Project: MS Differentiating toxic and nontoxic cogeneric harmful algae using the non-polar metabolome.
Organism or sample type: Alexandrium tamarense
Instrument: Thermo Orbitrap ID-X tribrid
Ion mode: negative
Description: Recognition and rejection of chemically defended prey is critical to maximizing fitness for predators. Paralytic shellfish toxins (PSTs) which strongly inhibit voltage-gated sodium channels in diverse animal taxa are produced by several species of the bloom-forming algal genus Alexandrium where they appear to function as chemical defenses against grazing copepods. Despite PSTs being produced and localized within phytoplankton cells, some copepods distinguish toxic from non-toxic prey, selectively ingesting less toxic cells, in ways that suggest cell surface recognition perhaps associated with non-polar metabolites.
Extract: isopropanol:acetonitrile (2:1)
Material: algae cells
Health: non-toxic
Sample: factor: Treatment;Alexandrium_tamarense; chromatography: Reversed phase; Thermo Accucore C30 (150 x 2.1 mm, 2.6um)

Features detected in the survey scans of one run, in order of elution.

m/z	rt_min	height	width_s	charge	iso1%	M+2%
881.575	2.82	1.6e5	4	1	71	-
709.407	2.82	1.2e5	3	-	-	-
373.010	2.82	1.1e5	8	-	-	-
855.595	2.83	4.6e5	3	-	-	-
850.548	2.83	3.7e5	2	1	41	-
847.521	2.83	3.2e5	6	1	74	-
831.526	2.83	2.5e5	3	-	-	-
871.522	2.83	2.2e5	4	-	-	-
541.412	2.83	2.2e5	3	-	-	-
915.600	2.83	2.1e5	3	1	55	-
299.099	2.83	1.6e5	3	-	-	-
664.479	2.83	1.6e5	2	-	-	-
695.391	2.83	1.6e5	8	-	-	-
293.176	2.83	1.4e5	3	-	-	-
968.669	2.83	1.3e5	2	-	-	-
869.611	2.84	3.8e5	3	-	-	-
1771.033	2.84	3.3e5	2	-	-	-
723.423	2.84	2.9e5	3	1	60	-
383.353	2.84	2.6e5	3	-	-	-
870.471	2.84	1.9e5	2	-	-	-
667.499	2.84	1.5e5	7	-	-	-
744.453	2.84	1.3e5	3	-	-	-
767.451	2.84	9.9e4	3	-	-	-
931.689	2.85	4.0e5	6	-	-	-
1269.768	2.85	3.5e5	2	-	-	-
820.475	2.85	2.7e5	4	1	67	-
1570.967	2.86	2.2e5	3	-	-	-
655.396	2.86	1.8e5	7	-	-	-
667.396	2.86	1.3e5	2	-	-	-
788.486	2.87	6.2e5	4	-	-	-
727.454	2.87	4.6e5	5	1	51	-
925.463	2.87	2.3e5	6	-	-	-
821.138	2.87	1.8e5	4	3	97	-
931.464	2.87	1.1e5	6	-	-	-
1726.042	2.87	5.4e5	4	1	97	59
173.436	2.87	4.7e5	4	-	-	-
1916.127	2.87	3.3e5	4	1	144	77
724.440	2.87	3.0e5	4	-	-	-
932.692	2.87	2.6e5	5	-	-	-
800.881	2.87	2.4e5	3	-	-	-
642.421	2.87	2.2e5	3	-	-	-
641.417	2.87	2.2e5	4	-	-	-
855.491	2.87	1.9e5	7	-	-	-
591.449	2.87	1.8e5	3	-	-	-
807.909	2.87	1.5e5	3	-	-	-
911.586	2.87	1.4e5	7	-	-	-
957.559	2.88	6.6e5	4	1	57	-
723.436	2.88	3.5e5	5	-	-	-
806.917	2.88	3.5e5	5	-	-	-
820.123	2.88	3.2e5	5	-	-	-
826.378	2.88	2.1e5	4	-	-	-
203.497	2.88	1.6e5	4	-	-	-
1850.749	2.88	1.5e5	5	-	-	-
1535.958	2.89	4.8e5	4	1	112	70
173.435	2.89	4.7e5	4	-	-	-
663.365	2.89	4.7e5	4	-	-	-
994.540	2.89	3.8e5	6	1	53	-
275.202	2.89	2.9e5	4	-	-	-
1571.933	2.89	2.6e5	5	1	107	-
443.248	2.89	2.5e5	5	-	-	-
767.459	2.89	2.4e5	4	-	-	-
682.490	2.89	2.3e5	5	-	-	-
800.886	2.89	2.1e5	4	-	-	-
841.474	2.89	2.0e5	6	1	62	-
673.407	2.89	1.8e5	4	-	-	-
913.474	2.89	1.7e5	3	-	-	-
801.863	2.89	1.1e5	5	-	-	-
911.499	2.90	5.6e5	4	1	52	-
665.381	2.90	5.3e5	3	1	37	-
761.488	2.90	3.2e5	6	1	37	-
590.446	2.90	2.6e5	6	-	-	-
844.512	2.90	2.5e5	3	-	-	-
768.464	2.90	2.2e5	2	-	-	-
949.566	2.90	1.7e5	4	-	-	-
861.482	2.90	1.6e5	4	1	78	-
945.479	2.90	1.5e5	6	-	-	-
868.486	2.91	3.6e5	3	-	-	-
724.501	2.91	3.1e5	5	1	62	-
795.406	2.91	2.5e5	3	-	-	-
741.433	2.91	2.1e5	6	-	-	-
1021.555	2.91	2.0e5	3	-	-	-
725.440	2.91	2.0e5	5	-	-	-
910.496	2.91	1.9e5	2	-	-	-
1037.239	2.91	1.7e5	3	-	-	-
963.471	2.91	1.7e5	6	-	-	-
721.469	2.91	1.3e5	3	-	-	-
1071.552	2.92	5.9e5	8	1	63	37
739.479	2.92	4.5e5	5	1	48	-
803.198	2.92	4.1e5	3	1	59	42
679.396	2.92	4.1e5	4	1	54	-
771.444	2.92	3.7e5	3	1	34	-
1151.705	2.92	2.0e5	2	-	-	-
1117.543	2.92	1.7e5	6	-	-	-
894.551	2.92	1.4e5	6	-	-	-
709.407	2.92	1.1e5	6	-	-	-
727.418	2.92	1.0e5	6	-	-	-
487.395	2.93	4.5e5	2	-	-	-
723.484	2.93	3.9e5	4	1	46	-
639.447	2.93	3.3e5	3	1	54	-
678.495	2.93	3.1e5	3	-	-	-
950.601	2.93	2.7e5	3	-	-	-
862.596	2.93	2.0e5	3	-	-	-
403.307	2.93	1.5e5	6	-	-	-
927.533	2.93	1.1e5	3	-	-	-
699.423	2.93	1.1e5	6	-	-	-
1529.934	2.93	1.0e5	2	-	-	-
1634.049	2.94	2.5e5	3	-	-	-
888.502	2.94	1.7e5	5	-	-	-
1047.551	2.94	1.4e5	2	-	-	-
308.998	2.94	1.4e5	5	-	-	-
710.503	2.94	1.2e5	3	-	-	-
785.485	2.94	9.9e4	3	-	-	-
898.627	2.95	2.9e5	3	1	52	-
851.513	2.95	2.9e5	4	-	-	-
772.491	2.95	2.6e5	4	-	-	-
932.551	2.95	1.8e5	3	-	-	-
355.285	2.95	1.7e5	3	-	-	-
999.536	2.95	1.4e5	3	1	56	-
895.590	2.96	2.7e5	4	1	52	-
876.564	2.96	1.7e5	3	1	74	-
1062.925	2.96	1.5e5	3	-	-	-
1162.919	2.96	1.3e5	9	-	-	-
1417.723	2.96	1.2e5	6	1	63	-
276.992	2.96	1.1e5	11	-	-	-
440.998	2.96	1.0e5	5	-	-	-
345.104	2.96	1.0e5	11	-	-	-
790.499	2.97	4.1e5	6	-	-	-
764.532	2.97	4.0e5	3	1	45	-
403.346	2.97	3.9e5	3	-	-	-
623.453	2.97	3.6e5	3	1	45	-
527.353	2.97	3.4e5	3	1	28	-
481.363	2.97	3.1e5	3	1	25	-
781.752	2.97	2.8e5	3	1	45	-
462.359	2.97	2.3e5	6	1	41	-
664.479	2.97	2.1e5	4	1	55	-
159.975	2.97	2.0e5	4	-	-	-
670.482	2.97	1.7e5	3	-	-	-
1002.689	2.97	1.6e5	4	1	68	-
794.490	2.97	1.6e5	6	1	40	-
789.480	2.97	1.5e5	3	1	51	-
732.467	2.97	1.5e5	3	1	37	-
748.498	2.97	1.4e5	6	-	-	-
259.002	2.97	1.3e5	4	-	-	-
405.343	2.97	1.3e5	3	-	-	-
705.429	2.97	1.1e5	4	-	-	-
770.542	2.97	1.1e5	3	-	-	-
867.559	2.97	1.1e5	4	-	-	-
419.032	2.97	1.0e5	7	-	-	-
806.564	2.98	5.5e5	3	1	50	-
883.483	2.98	4.5e5	3	-	-	-
769.465	2.98	3.1e5	3	1	51	-
299.099	2.98	2.2e5	6	-	-	-
805.467	2.98	2.2e5	2	1	63	-
677.380	2.98	2.2e5	3	-	-	-
778.457	2.98	2.0e5	4	1	32	-
465.432	2.98	1.5e5	4	-	-	-
793.454	2.98	1.5e5	4	1	59	-
787.522	2.98	1.3e5	3	-	-	-
686.477	2.98	1.3e5	3	-	-	-
1209.661	2.98	1.3e5	3	-	-	-
1050.689	2.98	1.2e5	4	1	74	-
749.452	2.98	1.1e5	3	-	-	-
469.030	2.98	1.0e5	4	-	-	-
667.396	2.99	4.0e5	3	1	35	-
814.548	2.99	3.4e5	5	1	54	-
827.496	2.99	3.0e5	4	1	48	-
926.601	2.99	2.4e5	3	1	51	-
696.505	2.99	4.4e5	4	1	20	-
856.485	2.99	3.3e5	4	-	-	-
1609.992	2.99	2.1e5	2	1	109	50
776.532	2.99	1.4e5	3	-	-	-
775.428	2.99	9.8e4	3	-	-	-
668.511	3.00	1.5e5	3	-	-	-
1588.991	3.00	1.2e5	3	-	-	-
301.217	3.00	1.2e5	3	-	-	-
796.559	3.01	2.8e5	5	1	74	-
865.492	3.01	2.5e5	3	1	33	-
793.490	3.01	2.4e5	3	-	-	-
170.833	3.01	1.8e5	3	-	-	-
461.364	3.01	1.4e5	3	-	-	-
1703.988	3.01	9.9e4	4	-	-	-
695.510	3.02	4.4e5	7	1	45	-
773.500	3.02	4.4e5	7	1	53	23
828.518	3.02	2.5e5	4	1	65	-
346.177	3.02	2.3e5	4	-	-	-
618.458	3.02	2.2e5	4	1	43	-
905.471	3.02	2.2e5	4	1	39	-
1052.536	3.02	1.7e5	2	1	69	-
956.329	3.02	1.7e5	2	1	79	-
883.627	3.02	1.5e5	4	1	67	-
453.359	3.02	1.4e5	6	-	-	-
846.460	3.02	1.1e5	3	-	-	-
539.481	3.02	1.0e5	4	-	-	-
940.513	3.03	5.0e5	3	1	46	-
173.435	3.03	2.4e5	3	-	-	-
1005.503	3.03	2.3e5	4	1	53	-
1776.007	3.03	1.5e5	2	1	129	89
702.443	3.03	1.3e5	3	-	-	-
1675.975	3.03	1.0e5	3	1	146	62
689.463	3.04	3.8e5	6	1	46	-
517.267	3.04	2.5e5	3	-	-	-
941.516	3.04	1.6e5	5	-	-	-
1771.112	3.05	2.5e5	2	1	87	65
1051.256	3.05	2.4e5	3	1	55	-
671.428	3.05	1.4e5	7	-	-	-
1869.133	3.05	1.1e5	2	1	111	49
1044.604	3.06	1.7e5	3	-	-	-
966.588	3.06	1.3e5	3	1	50	-
846.574	3.07	5.7e5	4	1	53	13
735.469	3.07	1.6e5	5	-	-	-
391.001	3.07	1.4e5	10	-	-	-
883.483	3.08	4.7e5	3	1	49	-
958.567	3.08	1.5e5	2	1	57	-
785.485	3.08	1.3e5	3	-	-	-
1161.605	3.08	1.0e5	3	-	-	-
781.478	3.09	4.6e5	3	1	41	-
505.333	3.09	4.0e5	4	1	35	-
668.466	3.09	3.8e5	3	1	48	27
832.513	3.09	3.7e5	4	1	59	-
791.495	3.09	2.9e5	5	1	65	-
771.444	3.09	2.9e5	3	1	55	-
832.476	3.09	2.6e5	3	-	-	-
1000.556	3.09	2.4e5	7	1	72	-
931.689	3.09	2.4e5	4	1	47	-
764.436	3.09	2.1e5	3	-	-	-
673.468	3.09	1.8e5	9	-	-	-
805.467	3.09	1.8e5	3	1	38	-
881.575	3.09	1.8e5	4	1	54	-
804.481	3.09	1.7e5	4	1	60	39
621.391	3.09	1.5e5	4	-	-	-
341.004	3.09	1.5e5	7	-	-	-
455.014	3.09	1.4e5	14	-	-	-
358.994	3.09	1.3e5	22	-	-	-
929.473	3.09	1.2e5	3	-	-	-
831.528	3.09	1.2e5	3	-	-	-
797.452	3.09	1.2e5	3	-	-	-
927.617	3.09	1.1e5	2	-	-	-
683.428	3.09	1.1e5	4	-	-	-
859.546	3.09	1.1e5	6	-	-	-
727.454	3.09	1.0e5	3	-	-	-
1047.609	3.09	1.0e5	4	-	-	-
664.405	3.09	1.0e5	3	-	-	-
770.439	3.09	9.9e4	2	-	-	-
792.473	3.10	4.5e5	3	1	54	-
502.355	3.10	2.2e5	3	-	-	-
814.530	3.10	2.2e5	3	1	41	-
695.428	3.10	2.0e5	3	1	30	-
848.505	3.10	1.9e5	6	-	-	-
667.396	3.10	1.7e5	3	-	-	-
666.495	3.10	1.5e5	3	-	-	-
700.492	3.10	1.4e5	4	-	-	-
1312.910	3.10	1.3e5	14	-	-	-
639.401	3.10	1.2e5	2	-	-	-
736.514	3.10	1.2e5	3	-	-	-
753.471	3.10	1.2e5	7	-	-	-
1362.907	3.10	1.1e5	13	-	-	-
695.485	3.10	1.1e5	2	-	-	-
632.489	3.10	1.0e5	2	-	-	-
985.482	3.10	1.0e5	2	-	-	-
669.404	3.10	3.8e5	3	1	34	-
704.495	3.10	3.8e5	5	1	39	-
283.265	3.10	2.8e5	4	-	-	-
855.595	3.10	2.4e5	3	1	67	-
979.544	3.10	1.9e5	3	-	-	-
1687.092	3.10	1.6e5	4	1	112	54
723.459	3.10	1.5e5	3	-	-	-
1613.011	3.10	1.5e5	3	-	-	-
367.241	3.10	1.2e5	2	-	-	-
951.550	3.10	1.2e5	4	1	66	-
965.529	3.10	1.2e5	5	1	62	-
830.497	3.10	9.8e4	4	-	-	-
760.454	3.11	5.2e5	4	1	47	-
373.010	3.11	2.1e5	8	-	-	-
744.460	3.11	2.0e5	3	-	-	-
192.989	3.11	1.2e5	11	-	-	-
241.011	3.11	1.1e5	6	-	-	-
1706.014	3.11	1.0e5	4	1	128	-
846.491	3.11	1.0e5	3	-	-	-
896.517	3.12	4.2e5	3	1	35	-
969.524	3.12	3.5e5	4	1	81	33
897.643	3.12	3.1e5	4	1	56	-
669.452	3.12	1.7e5	4	-	-	-
776.486	3.12	1.7e5	3	-	-	-
795.506	3.12	1.6e5	3	1	61	-
703.456	3.12	1.4e5	7	-	-	-
1003.530	3.12	1.3e5	4	-	-	-
935.554	3.12	1.3e5	4	-	-	-
437.023	3.12	1.3e5	7	-	-	-
471.400	3.12	1.2e5	2	-	-	-
655.421	3.12	1.2e5	2	-	-	-
973.511	3.12	1.2e5	3	-	-	-
953.494	3.12	1.2e5	3	-	-	-
1592.015	3.12	1.1e5	3	1	142	-
479.091	3.12	1.0e5	4	-	-	-
1673.099	3.13	5.2e5	3	1	149	64
1253.773	3.13	4.8e5	4	1	99	50
987.534	3.13	2.9e5	4	1	74	-
696.542	3.13	2.0e5	4	1	52	-
834.607	3.13	1.4e5	3	-	-	-
405.017	3.13	1.4e5	22	-	-	-
941.505	3.13	1.3e5	2	-	-	-
867.507	3.13	1.2e5	4	-	-	-
991.501	3.13	1.2e5	2	-	-	-
204.989	3.13	1.2e5	3	-	-	-
987.550	3.13	1.2e5	4	-	-	-
469.030	3.13	1.2e5	9	-	-	-
1566.967	3.13	1.2e5	12	-	-	-
869.505	3.13	1.1e5	6	-	-	-
988.552	3.14	1.2e5	3	-	-	-
740.458	3.14	1.2e5	4	-	-	-
944.572	3.14	1.2e5	4	-	-	-
921.499	3.14	1.2e5	2	-	-	-
1663.095	3.15	1.6e5	3	1	113	86
829.512	3.15	1.3e5	4	-	-	-
1609.997	3.15	1.2e5	3	1	124	-
1004.532	3.15	1.0e5	4	-	-	-
1131.667	3.16	3.6e5	4	1	89	30
615.463	3.16	3.4e5	4	1	43	-
1055.596	3.16	2.5e5	4	1	92	26
768.527	3.17	5.2e5	4	1	45	-
741.472	3.17	1.9e5	4	1	47	-
231.932	3.17	1.8e5	5	-	-	-
1595.054	3.17	1.5e5	2	1	119	63
831.455	3.18	5.4e5	3	1	46	-
1527.943	3.18	5.3e5	3	1	65	38
879.503	3.18	4.8e5	3	1	47	21
409.311	3.18	3.0e5	4	1	34	-
201.802	3.18	2.0e5	2	-	-	-
649.411	3.18	1.9e5	3	-	-	-
911.585	3.18	1.6e5	4	1	53	-
985.519	3.18	1.5e5	3	1	56	-
914.579	3.18	1.1e5	6	1	77	-
1585.049	3.18	1.0e5	3	1	109	-
950.529	3.19	6.0e5	3	1	74	16
693.418	3.19	3.4e5	3	1	41	-
807.483	3.20	5.4e5	3	1	68	26
931.489	3.20	2.7e5	2	-	-	-
666.495	3.20	2.7e5	3	-	-	-
1590.025	3.20	2.1e5	2	1	141	-
595.411	3.20	1.6e5	5	-	-	-
887.532	3.20	1.5e5	3	1	65	-
485.433	3.20	1.4e5	3	-	-	-
981.580	3.20	1.3e5	2	1	52	-
810.483	3.20	1.3e5	2	-	-	-
847.521	3.20	1.0e5	3	-	-	-
399.010	3.20	9.9e4	4	-	-	-
1143.633	3.21	4.4e5	4	1	74	22
711.505	3.21	2.1e5	4	1	34	-
769.464	3.21	1.9e5	6	-	-	-
173.436	3.21	1.6e5	7	-	-	-
858.574	3.21	1.5e5	4	1	75	-
665.463	3.21	1.0e5	4	-	-	-
877.216	3.22	6.3e5	3	1	68	40
1635.064	3.22	3.3e5	3	1	109	67
984.583	3.22	6.4e5	4	1	63	18
816.481	3.22	3.7e5	3	-	-	-
1065.271	3.22	2.6e5	4	1	36	-
869.611	3.22	1.6e5	4	-	-	-
239.060	3.22	9.9e4	3	-	-	-
1915.200	3.23	1.3e5	3	1	114	-
908.748	3.23	1.0e5	3	-	-	-
788.486	3.24	4.4e5	4	-	-	-
832.512	3.24	2.5e5	4	1	53	-
1709.114	3.24	1.2e5	2	1	125	-
856.566	3.25	1.3e5	4	1	87	-
818.496	3.27	5.7e5	4	1	49	-
856.557	3.28	1.3e5	7	-	-	-
756.542	3.29	2.9e5	4	-	-	-
791.488	3.29	2.5e5	6	1	45	-
870.536	3.29	1.4e5	4	-	-	-
411.384	3.29	1.1e5	4	-	-	-
772.491	3.30	2.0e5	3	-	-	-
1639.094	3.30	1.6e5	4	1	144	72
757.536	3.30	1.4e5	3	1	48	-
691.456	3.30	1.3e5	3	-	-	-
756.530	3.30	1.1e5	6	-	-	-
790.548	3.31	1.8e5	6	1	51	-
757.545	3.32	1.8e5	5	1	41	-
1656.118	3.32	1.2e5	5	1	134	-
809.963	3.32	1.1e5	4	-	-	-
823.244	3.32	1.1e5	4	-	-	-
1422.993	3.33	2.0e5	3	1	64	36
609.427	3.33	1.5e5	3	-	-	-
760.558	3.33	1.4e5	4	1	65	-
650.500	3.33	1.4e5	6	1	54	-
830.496	3.33	1.4e5	5	1	49	-
789.483	3.34	4.0e5	5	1	39	-
549.433	3.34	2.0e5	3	1	39	-
695.433	3.34	1.8e5	3	1	52	-
779.487	3.34	1.5e5	4	1	53	-
735.500	3.34	1.3e5	3	-	-	-
1539.063	3.34	1.2e5	3	1	97	-
1018.548	3.34	1.1e5	3	-	-	-
718.511	3.34	6.6e5	4	1	40	-
860.590	3.34	1.7e5	4	-	-	-
387.026	3.34	1.2e5	8	-	-	-
985.519	3.35	3.4e5	8	1	68	29
1587.066	3.35	1.2e5	3	-	-	-
1030.566	3.35	1.2e5	4	1	64	-
625.422	3.36	2.0e5	4	-	-	-
